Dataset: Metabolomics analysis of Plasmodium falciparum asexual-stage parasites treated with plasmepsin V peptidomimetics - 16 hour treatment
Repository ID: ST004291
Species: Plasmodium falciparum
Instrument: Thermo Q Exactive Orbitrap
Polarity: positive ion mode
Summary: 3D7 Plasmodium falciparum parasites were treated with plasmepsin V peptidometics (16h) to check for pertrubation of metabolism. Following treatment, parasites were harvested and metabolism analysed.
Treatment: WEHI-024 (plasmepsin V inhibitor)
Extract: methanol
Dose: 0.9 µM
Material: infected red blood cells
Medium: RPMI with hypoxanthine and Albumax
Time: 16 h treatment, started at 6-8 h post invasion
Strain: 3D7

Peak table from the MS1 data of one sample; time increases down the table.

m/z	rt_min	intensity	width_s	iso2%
697.629	15.40	3.6e4	7	-
738.656	15.42	3.1e5	63	-
177.879	15.42	1.1e5	55	-
940.564	15.42	1.1e5	51	-
976.522	15.42	8.0e4	48	-
627.675	15.42	7.5e4	24	-
789.632	15.42	7.5e4	4	-
842.607	15.42	6.9e4	12	-
657.676	15.42	6.4e4	8	-
1008.520	15.42	5.4e4	16	-
909.564	15.42	5.0e4	7	-
462.921	15.42	4.4e4	6	-
888.586	15.42	4.2e4	12	-
942.562	15.42	4.0e4	11	-
387.010	15.43	2.4e5	13	-
333.145	15.43	1.3e5	83	-
614.654	15.43	9.1e4	41	-
959.542	15.43	5.6e4	12	-
209.068	15.43	5.5e4	7	-
616.652	15.43	5.2e4	20	-
151.032	15.43	3.6e4	51	-
538.744	15.45	4.0e5	55	-
642.696	15.45	9.2e4	42	-
332.788	15.45	6.6e4	23	-
112.087	15.45	4.2e4	7	-
980.519	15.45	3.7e4	18	-
776.611	15.47	1.9e5	61	-
176.859	15.47	6.8e4	49	-
516.698	15.47	6.8e4	30	-
318.783	15.47	6.8e4	21	-
958.542	15.47	5.7e4	13	-
452.359	15.47	5.3e4	18	-
1076.475	15.47	5.3e4	32	-
171.005	15.47	5.1e4	7	-
253.051	15.47	4.5e4	5	-
269.194	15.47	3.9e4	12	-
234.839	15.48	2.6e5	61	-
678.653	15.48	2.1e5	57	-
378.716	15.48	8.3e4	11	-
595.677	15.48	6.2e4	9	-
